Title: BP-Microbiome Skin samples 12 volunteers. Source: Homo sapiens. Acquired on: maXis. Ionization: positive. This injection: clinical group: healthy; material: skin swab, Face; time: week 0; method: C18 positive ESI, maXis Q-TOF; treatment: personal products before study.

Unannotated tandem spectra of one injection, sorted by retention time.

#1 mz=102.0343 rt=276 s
79.0163 568
88.0215 961
97.0276 999

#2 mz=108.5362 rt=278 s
87.0024 548
91.0232 327
98.0117 999

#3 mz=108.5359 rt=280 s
86.8114 103
86.9986 483
96.0114 483
96.5126 539
97.5151 999
98.5151 452

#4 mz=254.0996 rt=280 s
87.0413 297
93.0715 412
95.9412 460
127.0753 230
135.9628 297
136.9660 375
137.1312 182
151.9831 279
167.1407 666
172.0964 715
173.1040 291
194.0807 291
195.0818 418
195.1340 266
197.0525 345
201.8899 363
212.9487 321
213.0183 333
213.9739 182
214.0379 200
217.1376 285
220.1859 339
223.0298 303
232.0492 345
235.2153 388
236.1583 212
239.1432 424
254.0997 999

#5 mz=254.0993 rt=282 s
89.0578 351
123.1135 366
134.9842 336
150.9802 496
151.0950 305
158.0219 374
172.0971 999
173.1006 458
177.0126 160
183.9155 374
195.0209 458
196.0522 305
211.9290 99
212.0071 343
213.0156 343
213.9218 336
219.2168 114
229.1003 503
235.0906 381
239.1526 450

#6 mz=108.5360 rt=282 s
88.5239 629
89.5086 472
90.9493 354
97.3464 362
97.6762 142
98.0105 354
98.5116 999
98.7440 142
99.5099 472

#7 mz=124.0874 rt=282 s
79.0174 506
88.0196 417
100.0341 379
102.0242 360
107.0688 335
124.0864 999

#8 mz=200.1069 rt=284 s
90.0530 773
95.0885 983
108.0440 773
117.0709 870
128.9512 983
146.9551 387
148.9790 677
153.9650 999
158.9654 870
159.9671 902
165.1245 822
174.8926 709
176.9783 516
177.9811 725
181.0850 822
200.1034 693

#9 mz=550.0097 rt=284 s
146.0936 504
171.1066 495
188.1015 356
209.1255 339
223.9037 513
226.1552 643
237.0730 426
240.2330 365
251.0939 321
252.1692 417
276.9858 374
295.1975 643
319.9348 521
342.1833 434
351.1923 356
365.2828 686
381.2430 382
412.1356 287
431.9492 391
477.2399 391
480.1670 521
484.0342 287
492.6884 365
496.2158 478
519.0172 513
526.9850 999
527.9898 460
548.3539 348

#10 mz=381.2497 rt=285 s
115.1131 221
119.9076 27
121.0597 239
151.1096 208
159.1207 106
169.9849 106
209.1425 305
227.1276 203
251.9701 35
295.2383 199
313.2002 239
313.8760 195
316.1482 239
317.1918 195
335.2173 212
343.2245 230
350.2352 230
359.2509 124
362.2601 208
365.2364 248
365.2820 265
367.2679 225
379.2773 75
381.2522 999

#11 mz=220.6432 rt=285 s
98.9752 208
119.0862 211
140.9685 244
161.0978 155
180.1311 181
195.0236 49
200.1289 999
201.1360 244
209.1357 313
210.1326 250
219.0930 181
219.1430 158

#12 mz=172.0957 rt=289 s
80.9428 661
114.0981 765
131.9596 597
132.1012 415
135.0489 272
136.9615 454
137.0104 778
148.9800 999
157.8470 324
157.8969 247
160.0324 636
172.0925 623

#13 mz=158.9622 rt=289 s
96.9604 764
97.9790 999
126.0378 274
128.9490 862
141.9569 901
146.9551 627

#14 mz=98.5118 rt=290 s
79.0174 602
88.0215 999
98.5090 166

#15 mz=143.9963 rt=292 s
79.0138 477
91.9549 117
98.0596 459
101.0626 495
102.0342 576
103.9548 297
107.9220 54
121.9680 999
125.9841 396
127.0484 693
131.9603 603

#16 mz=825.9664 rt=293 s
179.1001 272
193.0465 259
229.9194 461
235.0234 253
263.9067 335
295.1290 253
358.9006 354
362.9075 259
422.8051 259
427.2271 329
435.1650 253
439.0635 285
457.2552 316
469.9242 455
470.8986 335
477.2742 335
531.1229 424
570.1940 341
574.4695 272
582.0126 354
656.0043 329
665.3139 234
703.4348 443
720.7757 240
756.0309 259
760.6183 310
762.7086 253
825.9607 999

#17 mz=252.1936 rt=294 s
97.9889 380
101.0767 363
172.1002 677
179.1002 627
185.1333 231
189.1307 578
193.0272 347
194.0782 875
196.0550 297
206.9749 289
211.9405 388
212.0216 371
221.2257 99
229.9918 339
230.0521 495
241.1643 553
252.1939 999

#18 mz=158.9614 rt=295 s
115.0471 999
116.0000 715
125.9619 689
139.9861 459
140.9615 432

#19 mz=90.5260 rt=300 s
79.0174 808
81.5215 556
88.0240 999

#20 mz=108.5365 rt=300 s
87.0024 320
90.9455 285
98.0144 999
99.1315 110

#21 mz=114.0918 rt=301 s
96.0835 146
102.9882 88
103.0084 128
114.0929 999

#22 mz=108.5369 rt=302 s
87.0048 946
90.9493 710
96.0094 933
97.0250 999
98.0118 789
106.0345 683

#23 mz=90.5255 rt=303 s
79.0170 982
79.1907 50
88.0210 999

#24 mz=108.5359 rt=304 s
87.0031 999
88.0028 565
88.0233 467
97.0282 532
98.0164 581

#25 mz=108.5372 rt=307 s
87.0006 230
89.9360 205
98.2547 72
98.5147 999
99.4644 117
100.3984 169

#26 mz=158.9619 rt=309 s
100.0760 666
103.0751 772
130.9727 848
135.9514 969
138.0385 999
140.9333 91
141.9611 832
142.0920 681
146.9576 878
146.9889 878
147.1697 515
148.0730 363
153.9503 712

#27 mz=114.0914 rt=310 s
90.9436 106
91.0005 170
97.0681 123
104.0420 56
114.0895 999

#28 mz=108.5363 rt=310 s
81.9366 835
86.0224 999
90.9474 983
96.0075 770

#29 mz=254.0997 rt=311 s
121.1013 411
155.1042 253
172.0932 999
172.1186 405
173.0414 329
173.0989 348
177.1065 379
191.1757 234
208.8868 89
219.0078 171
219.0460 367
230.0159 209
236.9351 348
239.1403 272
254.1036 266

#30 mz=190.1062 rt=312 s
87.0420 497
88.0457 210
130.0827 311
131.1046 205
154.9829 86
155.8280 210
172.9813 163
179.0617 311
190.1046 999

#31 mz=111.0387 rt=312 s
82.9981 529
86.9431 250
87.0043 579
88.0254 719
90.8868 160
91.0233 649
96.0065 649
96.8919 100
96.9076 80
97.9515 609
99.0152 999
100.9468 340
103.9711 559
111.0386 689

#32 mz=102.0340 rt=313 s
79.0193 999
85.0260 390
88.0212 808

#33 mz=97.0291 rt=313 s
78.9980 999
79.5148 384

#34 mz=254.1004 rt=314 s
87.0414 408
107.0503 421
109.0983 296
153.9749 348
157.0264 145
172.0949 230
173.0833 342
191.9737 158
195.9075 302
212.0159 177
213.0012 289
218.0205 243
231.9284 263
233.1045 243
247.0874 335
254.0990 999

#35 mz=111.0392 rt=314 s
87.0036 999
88.0215 287
96.0115 678
97.0299 792
99.0124 884
99.0465 69
106.0326 643
109.0397 689
111.0389 666

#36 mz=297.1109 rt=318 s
94.0658 116
121.0970 120
123.1245 99
142.9396 254
149.0979 120
153.1201 67
171.1742 113
193.1378 155
201.1254 104
218.0968 120
225.1190 58
239.2111 104
239.2449 39
240.2329 104
255.9842 69
257.2476 102
262.1627 97
278.1350 134
279.1570 116
280.2603 136
280.3041 102
281.9773 106
295.2009 139
297.1094 999

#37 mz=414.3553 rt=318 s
119.0863 382
152.0863 608
180.9727 374
207.1723 269
215.9444 565
223.9216 443
228.9499 226
229.2328 287
244.9515 400
245.2254 321
281.1468 243
282.2812 434
285.1575 321
307.2668 999
308.2672 539
332.2905 478
348.1181 452
350.1290 434
355.0623 365
359.0666 452
372.1914 408
386.1414 304
399.2273 382
406.6854 382
412.2379 530
414.3580 704

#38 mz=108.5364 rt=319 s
87.0061 391
97.5741 89
98.0148 408
98.5117 999

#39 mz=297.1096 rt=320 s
121.0969 227
123.1112 312
142.9371 303
159.1107 213
239.1403 161
239.2417 213
253.0980 208
257.2483 241
258.0748 185
259.8181 80
274.0424 161
277.1676 223
297.1118 999

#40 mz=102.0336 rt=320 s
79.0192 999
88.0215 483
90.5232 483
99.5278 532
100.1733 164

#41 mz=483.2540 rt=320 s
161.1029 170
172.0960 219
191.1757 155
193.8539 18
207.1064 161
239.1218 140
245.1413 94
259.1073 140
267.1182 125
303.1813 106
327.0423 79
331.1353 161
379.1574 167
403.3007 158
409.0016 85
423.2141 79
467.1317 61
467.2477 106
467.3251 76
480.2756 112
481.2558 140
481.2812 161
483.2552 999

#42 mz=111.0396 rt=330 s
79.0210 679
92.9720 794
97.0279 999
97.9555 653
98.0027 218
99.0129 781
102.0323 897
102.1147 166
106.0142 256
109.0236 909

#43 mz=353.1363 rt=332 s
101.0447 136
135.0812 189
154.9582 176
164.1500 251
171.0727 229
200.2017 224
212.0881 255
213.1389 246
237.0912 167
246.0666 114
250.0805 185
255.1356 150
255.1674 211
285.9737 207
288.8653 216
311.1317 229
312.1985 286
313.7741 110
313.8656 172
314.7926 48
315.2301 145
319.2310 207
325.1613 330
331.3018 238
351.2202 334
351.2778 194
353.1376 999

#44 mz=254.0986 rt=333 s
87.0432 503
136.0093 255
172.0936 411
195.0792 213
211.1079 524
217.0851 361
219.1814 312
230.8578 460
237.0667 241
237.1892 312
238.0472 290
239.1495 234
254.0959 999

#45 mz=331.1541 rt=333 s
85.0993 111
86.0961 94
105.0350 98
123.1155 72
143.8888 96
147.0609 105
147.0826 96
148.9884 999
149.0627 279
149.1875 105
149.9887 77
150.0627 111
150.9819 106
166.2014 105
167.0000 153
173.1249 72
268.2654 250
269.2632 170
272.1466 96
281.2730 108
283.8460 135
298.2515 74
307.1433 77
313.2527 70
313.2879 110
315.2579 72
329.3174 137
331.1535 401

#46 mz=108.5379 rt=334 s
87.0023 999
89.9642 805
97.9238 458
98.0123 874
98.9395 541

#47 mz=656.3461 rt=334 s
148.9875 407
155.1089 307
167.0019 364
189.1004 392
199.1172 328
205.1198 335
221.1367 321
223.1366 392
271.1375 657
311.1208 407
331.1549 792
333.1602 314
337.0941 371
347.2391 350
359.2092 400
365.1278 464
371.2250 307
383.1466 364
400.2839 307
408.1453 400
473.1224 999
497.2340 307
524.3273 321
538.2888 300
595.3286 364
638.3597 371
651.2468 321
653.3386 314

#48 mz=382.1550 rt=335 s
136.9217 333
154.9341 395
158.9300 333
176.1142 573
183.1073 341
211.9315 333
213.9747 256
231.9855 364
253.0565 426
257.1410 418
259.1492 395
259.2446 395
259.7634 418
261.1848 441
275.1489 341
291.1974 341
303.1706 372
305.1050 364
306.1094 380
323.1220 434
325.1214 279
341.1336 999
347.1057 294
357.0986 318
359.1428 852
364.1542 380
365.1600 310
377.1576 380

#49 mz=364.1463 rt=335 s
113.9599 271
115.9998 246
117.0900 241
136.9213 321
136.9427 281
154.9319 391
159.1256 286
161.9693 271
172.9413 246
173.1510 276
174.9369 221
190.9583 271
206.0918 311
208.9641 266
238.0928 281
241.1331 221
249.1097 311
257.1491 306
277.1872 231
319.1524 301
319.2021 336
341.1290 999
341.2273 251
342.1307 457
343.1247 226
345.1640 216
346.1419 306
364.1465 502

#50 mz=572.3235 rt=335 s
103.0749 235
120.9565 269
120.9787 197
122.9501 201
124.0746 231
165.0884 231
178.1594 294
187.1509 180
207.1058 172
223.1484 248
245.2281 248
287.1848 227
289.1433 999
290.1458 529
306.1790 180
326.1725 176
339.1374 231
341.1245 180
355.2153 168
367.2447 176
393.1923 185
400.2957 201
404.1031 222
459.0461 227
529.3134 201
536.3580 176
540.3199 222
555.2593 231

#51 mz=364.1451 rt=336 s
107.0707 335
125.0975 390
133.0876 260
136.9212 924
156.9340 534
169.2005 452
172.9470 260
177.1578 383
190.9501 342
196.8711 397
196.9324 479
216.7598 240
235.2091 267
247.9095 370
261.1764 404
274.1210 438
283.2187 404
317.1561 260
323.1280 356
323.1673 308
341.1300 999
342.1422 335
343.1266 280
358.1061 431
359.1451 705
360.1592 253
361.1332 246
364.1465 301
